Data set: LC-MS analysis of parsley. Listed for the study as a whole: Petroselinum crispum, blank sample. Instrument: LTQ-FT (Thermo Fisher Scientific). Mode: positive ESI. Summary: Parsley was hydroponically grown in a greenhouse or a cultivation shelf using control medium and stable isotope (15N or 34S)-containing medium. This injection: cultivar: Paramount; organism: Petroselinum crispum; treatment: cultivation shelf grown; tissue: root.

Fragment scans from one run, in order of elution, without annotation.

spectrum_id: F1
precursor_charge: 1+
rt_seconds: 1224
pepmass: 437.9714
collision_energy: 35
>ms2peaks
393.9944;100
419.0058;5
420.0703;2

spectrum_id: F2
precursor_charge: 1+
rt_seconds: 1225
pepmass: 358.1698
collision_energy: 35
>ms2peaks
114.9873;8
150.1089;2
209.0639;12
226.1144;3
229.2297;5
257.9981;3
258.8796;31
294.9070;100
340.1097;4
340.7128;44

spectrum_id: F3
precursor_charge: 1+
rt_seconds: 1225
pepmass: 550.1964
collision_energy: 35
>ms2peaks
297.2519;34
337.6719;41
354.1270;19
357.0839;42
388.0637;38
427.2060;21
454.7899;62
460.2560;18
490.3085;45
491.5543;32
496.4565;15
506.3750;22
514.4263;77
532.1779;100

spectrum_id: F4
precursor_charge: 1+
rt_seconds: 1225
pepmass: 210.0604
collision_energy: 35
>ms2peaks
174.9824;6
192.9114;100

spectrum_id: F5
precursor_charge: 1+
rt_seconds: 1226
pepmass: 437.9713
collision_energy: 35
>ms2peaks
394.0321;100
418.9777;6
420.0550;3

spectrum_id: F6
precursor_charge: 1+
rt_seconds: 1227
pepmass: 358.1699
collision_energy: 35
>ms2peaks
114.9551;7
150.0874;2
178.9555;3
208.9742;14
226.1262;3
229.1038;4
240.9201;3
258.0946;11
258.8828;26
293.7947;4
294.8980;100
339.2350;3
340.0296;8
340.6753;48

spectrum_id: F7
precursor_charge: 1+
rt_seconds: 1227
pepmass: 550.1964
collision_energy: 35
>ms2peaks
227.1130;41
301.2889;51
324.0630;10
379.3398;45
390.0077;11
399.2828;31
418.2245;31
434.1582;18
446.8410;73
461.2397;10
462.1949;51
511.9776;100
529.4907;10
532.1797;24

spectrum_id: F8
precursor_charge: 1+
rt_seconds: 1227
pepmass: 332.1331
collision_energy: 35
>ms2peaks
108.0084;2
152.0229;7
170.0063;8
314.1718;100

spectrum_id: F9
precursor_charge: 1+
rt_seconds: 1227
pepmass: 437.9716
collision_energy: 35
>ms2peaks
394.0314;100
418.9853;6
420.0612;3

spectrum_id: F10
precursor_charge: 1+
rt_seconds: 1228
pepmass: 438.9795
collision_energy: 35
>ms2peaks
305.0036;3
333.1072;7
376.9120;5
394.0305;57
395.1447;19
403.0610;10
420.9567;100

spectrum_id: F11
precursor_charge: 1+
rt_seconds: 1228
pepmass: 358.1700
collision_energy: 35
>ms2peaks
115.0003;7
150.0598;3
162.9703;3
178.9077;4
208.8968;13
226.0974;3
229.2073;4
258.0591;5
258.8788;40
294.2816;23
295.0002;100
339.3052;3
340.0301;6
340.7465;51

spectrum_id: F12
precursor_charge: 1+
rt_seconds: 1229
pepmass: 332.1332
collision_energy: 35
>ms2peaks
108.0787;2
152.0858;6
170.0833;8
314.1790;100

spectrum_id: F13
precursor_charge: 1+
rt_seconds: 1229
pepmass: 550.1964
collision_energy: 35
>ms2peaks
230.0858;37
274.1902;30
281.0396;83
357.9802;69
371.1391;42
387.9634;15
388.6727;20
415.9777;100
417.9011;19
459.5480;32
472.0927;18
514.4885;38
531.8635;43
534.6966;78

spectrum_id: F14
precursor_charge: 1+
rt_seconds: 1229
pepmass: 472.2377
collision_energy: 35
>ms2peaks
174.0381;10
258.0688;5
258.9896;10
264.2237;100
274.1249;12
275.2450;10
276.1712;3
294.8063;25
321.9532;3
367.8285;4
425.3369;9
452.4637;6
453.3612;9
454.2492;20

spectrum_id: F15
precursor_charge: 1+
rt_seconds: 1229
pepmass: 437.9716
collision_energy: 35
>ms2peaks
394.0054;100
419.0237;7
420.1300;2

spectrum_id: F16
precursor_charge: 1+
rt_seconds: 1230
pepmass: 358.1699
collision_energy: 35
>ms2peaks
114.9651;8
150.0915;3
163.0137;3
178.7810;3
208.9315;15
226.1548;3
229.2239;4
240.9740;2
258.0889;7
258.8322;36
294.9835;100
339.7610;8
340.7102;49

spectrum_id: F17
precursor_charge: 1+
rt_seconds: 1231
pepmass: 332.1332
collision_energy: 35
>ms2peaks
108.0717;2
152.0751;6
170.0050;9
314.2033;100

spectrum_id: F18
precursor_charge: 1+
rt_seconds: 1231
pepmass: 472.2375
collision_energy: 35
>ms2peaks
174.2037;6
257.0418;4
258.8685;9
264.1375;100
275.1020;3
294.3115;6
295.0149;18
339.7337;13
368.2471;3
386.1081;2
425.1257;3
426.1814;4
453.2284;12
454.2176;8

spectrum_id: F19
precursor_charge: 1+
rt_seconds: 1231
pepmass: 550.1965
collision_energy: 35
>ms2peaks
295.0604;76
301.8965;56
314.3093;35
364.3669;14
370.3657;70
418.0919;100
421.1289;57
440.1174;49
503.3900;68
531.6205;35
532.5511;27

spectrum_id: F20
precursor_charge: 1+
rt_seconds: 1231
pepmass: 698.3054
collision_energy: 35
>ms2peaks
210.9834;22
281.1204;54
373.4208;42
495.6048;19
504.0740;22
543.2614;100
564.1276;29
594.1970;14
626.2101;45
680.2560;37

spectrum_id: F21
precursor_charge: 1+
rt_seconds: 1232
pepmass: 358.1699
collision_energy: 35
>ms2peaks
114.9119;9
149.9751;2
163.0017;2
178.8133;3
208.8756;13
226.0790;3
241.1497;3
258.9647;30
276.9727;3
294.2433;17
294.9574;100
339.1107;4
340.2037;18
340.8587;41

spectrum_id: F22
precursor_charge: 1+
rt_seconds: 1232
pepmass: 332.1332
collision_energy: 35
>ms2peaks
108.0788;3
152.0486;7
170.1402;8
314.1649;100

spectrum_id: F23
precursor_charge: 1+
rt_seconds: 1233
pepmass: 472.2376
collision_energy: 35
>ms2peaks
174.0401;12
258.0331;2
258.7136;15
264.0835;100
274.2399;3
276.8550;3
295.0090;22
339.7497;9
340.6873;5
368.1080;7
425.7825;9
429.1572;2
453.0396;9
454.1451;10

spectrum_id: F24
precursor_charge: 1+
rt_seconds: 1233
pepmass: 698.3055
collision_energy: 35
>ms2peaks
358.0652;24
388.8844;24
436.0907;65
469.8580;32
475.2404;39
500.4861;13
584.2245;100
607.7267;23
618.3090;24

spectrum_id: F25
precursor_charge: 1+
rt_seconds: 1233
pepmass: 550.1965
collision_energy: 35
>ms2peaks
298.9632;40
347.1659;18
357.8171;32
371.0142;25
374.1676;19
386.0507;30
396.4798;13
406.2273;37
415.9883;43
421.1512;36
463.3395;19
467.1707;21
514.5937;100
533.3887;10

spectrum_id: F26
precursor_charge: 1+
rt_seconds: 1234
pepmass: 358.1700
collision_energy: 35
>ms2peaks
115.0188;8
149.9886;2
162.9454;2
178.8767;3
208.8473;10
226.0799;2
258.1862;10
258.8529;24
294.8502;100
339.6525;5
340.7297;42

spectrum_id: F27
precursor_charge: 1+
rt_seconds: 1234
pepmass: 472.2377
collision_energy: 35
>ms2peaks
174.0663;13
208.9202;4
238.1366;3
258.2249;3
258.9181;13
264.1106;100
295.0600;30
339.8333;8
368.2968;10
425.1129;5
426.2754;3
435.0673;3
453.1782;6
454.1070;5

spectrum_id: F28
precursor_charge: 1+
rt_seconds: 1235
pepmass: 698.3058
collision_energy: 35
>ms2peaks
358.0723;13
369.1841;30
418.4274;50
506.2293;20
535.6471;16
637.4832;16
679.0503;38
680.0609;100
681.7809;22

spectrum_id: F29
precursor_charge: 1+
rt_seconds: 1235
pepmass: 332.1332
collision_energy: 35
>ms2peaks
108.0272;2
151.9866;6
170.0168;8
314.1435;100

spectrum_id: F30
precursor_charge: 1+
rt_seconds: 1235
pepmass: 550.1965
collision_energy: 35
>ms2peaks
358.0181;19
404.1490;4
420.0771;7
420.7560;8
453.8208;14
462.1190;5
464.2193;9
488.4903;7
503.5096;17
504.1193;11
514.4453;27
531.7363;100
532.3657;9

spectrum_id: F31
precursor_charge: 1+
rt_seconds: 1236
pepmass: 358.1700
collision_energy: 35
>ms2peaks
114.9790;7
150.1769;3
178.9586;4
208.8246;12
226.1407;2
240.8709;2
258.0857;7
258.9263;24
277.1294;2
294.8668;100
340.6759;47

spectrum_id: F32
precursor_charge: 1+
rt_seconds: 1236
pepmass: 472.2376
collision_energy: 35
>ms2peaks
174.1362;10
208.8540;2
241.0340;3
258.7340;15
264.1386;100
294.9125;21
339.7974;10
345.0793;3
368.1084;11
395.1566;4
425.2868;5
426.2465;7
453.2782;8
454.1183;3

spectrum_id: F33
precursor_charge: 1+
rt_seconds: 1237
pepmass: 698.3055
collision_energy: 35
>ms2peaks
206.8776;30
379.3450;32
441.9214;59
494.2554;63
498.8000;35
566.9334;58
607.6724;100
639.4554;17

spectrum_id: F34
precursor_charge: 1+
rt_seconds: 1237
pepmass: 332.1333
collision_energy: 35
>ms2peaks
108.0602;2
152.0925;7
170.0327;9
314.1870;100

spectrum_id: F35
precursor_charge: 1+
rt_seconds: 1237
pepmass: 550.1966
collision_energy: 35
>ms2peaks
262.8768;31
298.1751;37
298.9667;58
354.4072;21
357.9713;86
365.9142;51
393.3621;39
451.4523;22
454.6658;68
470.0455;20
478.8533;15
495.4545;43
522.4001;16
532.2954;100

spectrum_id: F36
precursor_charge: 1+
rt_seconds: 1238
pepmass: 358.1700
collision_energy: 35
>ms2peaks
114.9904;8
133.0470;2
150.0940;3
178.8792;4
209.0235;14
226.0054;3
241.0671;3
257.7728;4
258.7585;39
276.9913;3
294.3008;22
294.9894;100
339.7371;5
340.7000;53

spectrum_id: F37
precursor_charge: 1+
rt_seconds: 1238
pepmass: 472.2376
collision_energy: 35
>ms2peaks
208.9202;3
241.1124;3
259.1298;4
264.1060;100
294.1355;4
295.1665;22
340.1364;9
340.8701;3
343.0656;2
368.1128;15
394.9536;4
425.2832;9
426.2216;5
453.8900;3

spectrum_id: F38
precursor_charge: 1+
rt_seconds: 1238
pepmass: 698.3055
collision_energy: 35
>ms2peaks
311.3822;28
356.9377;53
399.7052;68
477.0300;34
489.3181;41
651.9454;83
664.5878;100

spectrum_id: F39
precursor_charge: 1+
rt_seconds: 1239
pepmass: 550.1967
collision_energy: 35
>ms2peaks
239.9922;27
318.0008;40
373.3003;74
376.0526;25
417.1555;30
419.3189;21
421.2664;24
489.9927;75
502.0851;47
514.0221;32
525.0423;34
526.9848;19
531.3659;100
532.2750;41

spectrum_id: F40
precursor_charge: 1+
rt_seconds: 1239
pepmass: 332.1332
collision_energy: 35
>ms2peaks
107.9617;2
152.0917;7
170.0878;8
314.1686;100

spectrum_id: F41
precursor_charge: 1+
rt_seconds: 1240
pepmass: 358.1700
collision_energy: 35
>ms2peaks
115.0101;7
150.0018;2
163.0230;2
178.7907;3
208.8832;13
226.1513;3
241.0435;2
258.7263;38
294.8705;100
339.7484;5
340.7235;42

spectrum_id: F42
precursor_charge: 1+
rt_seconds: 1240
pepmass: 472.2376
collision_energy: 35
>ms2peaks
174.1407;13
258.3127;9
259.0211;10
264.1096;100
275.0524;3
294.9290;24
322.9594;3
339.9640;19
341.3498;3
368.1921;19
395.0316;4
425.3649;16
426.1342;4
454.4215;7

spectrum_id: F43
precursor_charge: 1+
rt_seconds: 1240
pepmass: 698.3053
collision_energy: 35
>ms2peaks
269.1414;43
348.0078;20
408.2593;31
445.9596;15
472.0035;34
500.2477;29
508.1869;18
538.3574;26
607.7230;9
639.3322;12
671.0611;100

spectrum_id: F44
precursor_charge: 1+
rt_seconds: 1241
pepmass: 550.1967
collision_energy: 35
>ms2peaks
319.0598;17
358.2007;17
365.2849;35
372.0986;35
380.0236;20
399.3626;64
403.2883;36
421.1069;37
432.3508;28
444.9754;32
456.2577;20
486.2810;38
503.9186;51
532.0983;100

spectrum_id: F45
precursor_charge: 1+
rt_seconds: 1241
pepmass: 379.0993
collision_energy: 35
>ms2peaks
247.0763;73
264.8694;8
273.2287;10
289.2293;18
305.2800;14
307.8689;8
331.0360;14
333.0224;5
334.2950;13
335.1198;7
343.1637;5
349.0157;5
360.1568;46
361.0876;100

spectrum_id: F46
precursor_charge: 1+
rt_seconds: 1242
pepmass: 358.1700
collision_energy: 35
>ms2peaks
114.9680;7
150.0559;3
178.9933;3
208.9755;12
226.1159;3
258.8215;39
294.2728;18
294.9565;100
340.0966;16
340.7953;39

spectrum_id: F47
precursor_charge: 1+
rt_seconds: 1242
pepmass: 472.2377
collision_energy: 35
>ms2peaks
174.1523;9
222.9891;2
240.9522;7
258.8676;8
264.1539;100
288.8447;2
294.9116;18
338.9880;3
339.8635;10
340.7083;3
368.0078;27
394.8523;3
425.3208;9
453.0683;6

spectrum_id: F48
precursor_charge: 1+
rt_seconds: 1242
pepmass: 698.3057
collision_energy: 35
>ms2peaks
446.2531;16
461.8412;24
475.2220;23
569.4197;90
608.0261;26
613.7618;100
680.6299;29

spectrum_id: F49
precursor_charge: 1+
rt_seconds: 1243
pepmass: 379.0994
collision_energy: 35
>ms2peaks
231.0130;18
247.1492;100
275.1646;8
301.3261;8
305.2659;22
314.2236;7
316.0554;8
317.2099;13
321.0907;7
330.9928;24
332.8712;11
349.2451;6
360.1958;35
361.0681;60

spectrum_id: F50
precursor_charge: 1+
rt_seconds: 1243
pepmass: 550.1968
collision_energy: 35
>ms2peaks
249.1710;13
317.2632;12
374.1211;85
377.1782;15
398.3865;58
425.8430;13
456.6665;12
488.2560;29
489.8323;16
504.1607;17
506.2025;29
513.2921;16
520.0402;36
531.7624;100

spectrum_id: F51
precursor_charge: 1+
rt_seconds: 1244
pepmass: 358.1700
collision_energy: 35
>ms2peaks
114.9060;8
149.9475;4
163.0264;3
179.0161;3
208.8115;14
226.0910;3
241.0008;3
258.1328;9
258.9405;35
276.9474;3
293.3051;3
294.3592;26
294.9833;100
340.7056;57

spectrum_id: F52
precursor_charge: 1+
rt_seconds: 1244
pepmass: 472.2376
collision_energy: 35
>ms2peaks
174.1885;7
241.1664;5
258.1108;7
258.9927;19
264.1598;100
295.1669;19
339.8017;16
341.0549;4
368.1140;23
395.1998;6
425.1215;9
426.0288;5
453.2400;4
454.3655;5

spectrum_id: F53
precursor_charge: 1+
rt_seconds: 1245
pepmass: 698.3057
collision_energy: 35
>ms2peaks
369.2028;100
429.1319;16
498.0543;90
533.4725;71
564.2382;70

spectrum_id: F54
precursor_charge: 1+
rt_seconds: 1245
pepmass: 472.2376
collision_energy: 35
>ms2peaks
132.9932;8
218.9425;9
223.2410;9
258.8786;8
264.1614;77
265.1370;38
295.2461;12
324.9084;10
341.4241;7
368.6683;100
398.9261;13
401.3058;8
405.4904;8
455.4868;21

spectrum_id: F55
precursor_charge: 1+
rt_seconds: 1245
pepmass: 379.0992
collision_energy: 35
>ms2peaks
217.1807;8
247.0975;100
265.1563;12
277.1983;8
288.0583;11
313.1182;15
316.9615;8
319.0550;9
331.0888;16
332.8250;9
351.2784;15
359.8714;14
361.1801;100
361.9553;8

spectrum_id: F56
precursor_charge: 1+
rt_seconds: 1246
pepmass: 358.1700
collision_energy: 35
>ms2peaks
114.9662;7
149.9844;2
162.9704;3
178.8900;4
208.9822;13
226.0406;3
240.9037;3
258.1326;9
258.9319;34
295.0886;100
339.1614;2
340.1430;11
340.8495;48

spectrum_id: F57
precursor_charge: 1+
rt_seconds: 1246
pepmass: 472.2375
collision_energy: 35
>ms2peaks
174.1664;10
241.0590;5
259.1739;5
264.1261;100
294.3379;3
295.0740;19
302.0960;2
323.0078;6
360.3960;3
368.0610;20
394.9751;4
425.1951;13
426.3013;8
454.0426;3

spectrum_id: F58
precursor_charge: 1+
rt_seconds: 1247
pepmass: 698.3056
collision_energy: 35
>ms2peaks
369.0580;16
437.0422;10
506.4368;11
606.6409;100
638.3546;10
681.1255;13

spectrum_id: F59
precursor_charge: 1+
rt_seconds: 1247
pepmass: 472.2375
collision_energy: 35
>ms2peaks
174.1427;9
258.7407;13
264.2379;100
265.1649;36
295.1001;13
303.2871;50
311.1359;8
325.1786;16
363.1707;8
366.3961;8
395.4309;11
426.3621;7
427.1225;19
455.2637;34

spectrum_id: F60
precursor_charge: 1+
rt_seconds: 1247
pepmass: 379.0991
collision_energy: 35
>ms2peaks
247.1585;100
276.1471;8
288.9669;12
305.2639;7
312.9800;17
315.9155;15
317.9725;7
322.8575;10
334.3719;7
343.1371;6
360.1964;36
361.0901;61
364.6684;8
366.8627;10

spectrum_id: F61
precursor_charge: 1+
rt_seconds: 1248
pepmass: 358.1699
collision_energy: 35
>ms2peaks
115.0293;9
149.9688;3
163.0359;3
179.0015;3
208.8920;15
226.1040;3
240.9453;3
257.9575;6
258.7893;40
295.0183;100
339.8382;9
340.7523;53

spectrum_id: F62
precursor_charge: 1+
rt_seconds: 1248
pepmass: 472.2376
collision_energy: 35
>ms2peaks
174.0563;8
208.9143;10
258.7354;19
264.1985;100
277.8599;5
294.9377;35
323.2868;3
339.9444;21
340.8862;3
352.8859;3
367.9855;26
395.1389;8
425.2946;8
426.0970;9

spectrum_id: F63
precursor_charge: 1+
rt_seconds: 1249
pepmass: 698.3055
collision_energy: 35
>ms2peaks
298.8637;73
384.4579;43
566.4299;21
568.4036;62
592.1187;31
632.5023;100
662.0881;76
678.1869;79

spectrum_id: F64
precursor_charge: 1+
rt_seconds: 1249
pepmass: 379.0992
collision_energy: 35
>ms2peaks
245.1560;15
247.1106;92
264.8101;9
289.0349;15
305.1384;26
318.2072;6
319.0383;14
332.0800;8
333.0150;14
334.1421;16
335.2024;10
343.1319;16
360.2284;42
361.2155;100

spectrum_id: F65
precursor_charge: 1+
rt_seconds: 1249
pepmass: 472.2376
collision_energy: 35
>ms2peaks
174.0788;11
258.9174;10
259.8534;24
264.1812;100
265.1976;52
277.0223;11
294.9603;37
296.0976;23
302.9432;12
357.4209;17
369.1842;19
395.0685;27
427.2299;10
454.9532;23

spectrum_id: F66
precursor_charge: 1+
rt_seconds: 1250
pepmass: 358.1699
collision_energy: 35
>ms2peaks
114.9593;8
150.0485;3
178.9310;2
209.0305;11
225.9785;2
258.2109;8
258.9349;32
294.1451;12
295.0391;100
339.3730;4
340.6584;49

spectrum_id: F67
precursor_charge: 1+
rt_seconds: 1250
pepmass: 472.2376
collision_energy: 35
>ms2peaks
174.1719;9
208.8458;7
241.0056;6
258.1069;9
258.8383;12
264.1717;100
277.0335;4
295.0486;12
323.0826;2
339.6532;13
340.2753;5
368.0349;35
425.1908;20
426.1125;4

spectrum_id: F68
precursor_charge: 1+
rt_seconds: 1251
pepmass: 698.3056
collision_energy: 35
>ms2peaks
505.9641;61
569.1710;28
593.8682;75
652.2071;19
654.9083;55
670.8090;15
679.8314;100

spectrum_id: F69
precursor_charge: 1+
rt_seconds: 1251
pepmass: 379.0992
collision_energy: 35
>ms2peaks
235.1491;7
247.0844;94
248.8923;11
277.0321;7
288.9851;21
305.2133;19
320.9521;19
323.1232;17
331.3144;15
334.2235;16
342.1012;8
349.0857;18
360.1544;32
361.2214;100

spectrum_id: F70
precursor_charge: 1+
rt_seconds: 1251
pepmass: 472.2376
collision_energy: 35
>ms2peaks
174.1357;20
258.0004;5
264.0537;100
265.1533;27
294.0136;5
295.2087;15
296.1492;5
325.1328;16
340.1060;14
368.9027;74
406.8200;10
409.3504;6
426.1154;15
427.2094;7

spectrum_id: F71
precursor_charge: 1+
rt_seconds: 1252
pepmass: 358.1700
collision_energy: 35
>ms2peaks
115.0128;6
150.0673;3
163.0567;2
208.9939;10
226.0299;2
258.0038;8
258.8802;32
294.9360;100
339.7003;6
340.7331;42

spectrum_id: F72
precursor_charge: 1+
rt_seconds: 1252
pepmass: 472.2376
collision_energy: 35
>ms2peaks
241.0151;2
257.7441;2
259.0208;14
264.1192;100
277.2473;2
294.8846;24
345.2047;3
367.9684;16
379.1234;2
395.3120;3
397.3519;2
425.2034;8
426.1802;6
453.8316;6

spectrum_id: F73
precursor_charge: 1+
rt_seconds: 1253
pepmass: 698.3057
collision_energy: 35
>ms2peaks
206.9647;20
267.2800;12
362.2827;43
368.9404;11
379.1569;31
520.0498;34
527.9585;64
569.1883;58
652.0513;100
680.6323;31

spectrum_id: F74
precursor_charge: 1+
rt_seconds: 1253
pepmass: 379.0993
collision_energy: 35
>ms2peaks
200.9296;9
217.0821;7
247.0809;100
276.9808;8
289.0124;6
305.2739;7
316.1371;9
323.0027;9
332.0741;7
333.4101;12
334.1754;11
343.0441;5
360.0934;11
361.2260;66

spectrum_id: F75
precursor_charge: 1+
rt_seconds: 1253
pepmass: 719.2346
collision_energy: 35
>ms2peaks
265.0671;49
364.8846;57
527.1038;36
529.2794;19
557.2414;19
586.9480;83
628.8953;33
658.7105;15
673.2359;100

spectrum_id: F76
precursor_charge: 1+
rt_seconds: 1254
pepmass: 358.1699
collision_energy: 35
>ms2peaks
114.9300;7
133.0024;2
150.0520;3
163.0117;3
179.0716;3
208.8874;14
226.0811;3
241.0754;3
258.1194;9
258.8423;30
294.1643;16
294.9615;100
340.0297;12
340.8409;42

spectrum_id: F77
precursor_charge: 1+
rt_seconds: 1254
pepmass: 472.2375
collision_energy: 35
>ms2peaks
174.0817;13
241.1240;5
258.2748;9
259.1127;13
264.2169;100
295.0171;32
323.1089;4
325.2516;3
339.7787;8
366.9683;3
368.0506;25
395.1330;8
425.2323;11
426.2479;7

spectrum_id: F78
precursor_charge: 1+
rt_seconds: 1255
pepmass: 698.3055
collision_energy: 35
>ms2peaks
314.0717;38
358.9428;25
363.3705;24
550.9922;86
565.7609;100
606.1356;32
607.4614;13
622.4091;8
652.1675;10

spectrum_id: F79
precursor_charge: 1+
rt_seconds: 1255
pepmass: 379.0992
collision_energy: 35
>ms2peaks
245.2162;9
247.1593;100
249.0844;7
250.2353;6
267.0667;7
313.8294;16
317.1214;8
333.0180;18
334.2250;22
335.2711;5
348.8531;6
360.2306;15
361.2758;60
369.2910;25

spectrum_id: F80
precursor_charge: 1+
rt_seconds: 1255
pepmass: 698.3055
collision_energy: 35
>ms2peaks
311.3866;39
358.9287;25
365.1348;21
419.8983;34
435.4588;21
451.9329;22
495.3118;15
505.3462;16
507.4289;34
513.3174;36
550.1519;39
652.7886;100
682.7755;30

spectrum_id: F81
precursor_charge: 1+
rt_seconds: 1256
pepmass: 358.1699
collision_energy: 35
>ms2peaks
114.9961;8
150.0874;4
162.8732;2
178.9290;3
208.9295;11
241.0272;2
258.0035;8
258.8532;35
294.3553;23
295.0614;100
339.8848;9
340.8537;47

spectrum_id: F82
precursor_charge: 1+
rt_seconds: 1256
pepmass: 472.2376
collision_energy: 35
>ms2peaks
174.0096;6
208.8607;3
264.1290;100
277.2189;4
295.0174;20
323.0413;6
339.8760;10
368.1194;16
391.1791;3
425.1947;15
426.1432;9

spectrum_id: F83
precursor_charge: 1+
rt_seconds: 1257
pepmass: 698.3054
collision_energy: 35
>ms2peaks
202.9050;17
492.0017;25
536.2269;27
563.9970;91
609.9864;61
630.2568;75
652.0948;100
661.9766;37
670.5124;39
679.7482;37
681.0434;31

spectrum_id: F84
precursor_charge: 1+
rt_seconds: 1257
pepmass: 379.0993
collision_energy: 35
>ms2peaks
247.0825;100
255.2620;15
264.9045;18
274.1291;23
289.0690;20
305.3262;11
316.1729;21
331.3431;13
332.3755;14
335.3201;17
344.1827;12
351.2071;11
360.9412;81
361.9974;41

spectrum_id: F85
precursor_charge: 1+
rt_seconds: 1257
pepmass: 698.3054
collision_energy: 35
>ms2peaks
528.9819;100
567.3558;62
570.2454;38
590.1807;23
681.1028;14

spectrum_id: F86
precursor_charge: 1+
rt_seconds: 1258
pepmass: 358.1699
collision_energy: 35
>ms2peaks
114.9646;8
178.9203;3
208.8018;13
241.0402;2
258.2549;9
258.9514;29
294.8835;100
339.8410;7
340.8154;43

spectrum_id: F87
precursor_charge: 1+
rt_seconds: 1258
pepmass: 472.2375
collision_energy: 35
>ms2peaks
174.1112;12
208.7886;6
258.2123;7
258.8758;14
264.2136;100
295.0983;29
322.9999;3
323.9716;5
339.8882;16
360.3897;7
368.0355;30
395.3100;5
425.0313;20
426.2481;10

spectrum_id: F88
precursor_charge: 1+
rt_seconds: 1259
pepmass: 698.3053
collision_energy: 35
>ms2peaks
294.7001;32
365.1757;18
443.1121;23
565.1722;24
567.1985;42
608.5093;46
654.1245;28
675.2404;100

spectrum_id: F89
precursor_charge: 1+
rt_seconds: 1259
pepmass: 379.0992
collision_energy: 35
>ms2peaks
204.9614;11
247.1861;100
250.0915;12
289.1049;13
301.1211;11
303.2547;8
305.3617;38
316.1339;8
317.0866;19
332.2388;9
333.1254;11
339.8516;7
360.2353;48
361.1707;52

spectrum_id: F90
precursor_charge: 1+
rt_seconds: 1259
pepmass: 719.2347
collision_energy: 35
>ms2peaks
238.8188;52
378.8049;23
395.1250;51
527.3615;57
553.4160;19
569.3190;86
587.0486;100
626.9626;17
672.6199;16
675.1639;19
701.6674;32

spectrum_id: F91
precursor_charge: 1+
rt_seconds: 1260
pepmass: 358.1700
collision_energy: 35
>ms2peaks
115.0267;8
150.1004;2
162.9711;3
208.7798;14
226.0828;3
241.0115;2
258.2087;5
258.8214;33
294.3452;21
294.9772;100
339.3742;4
340.2968;13
340.9403;41
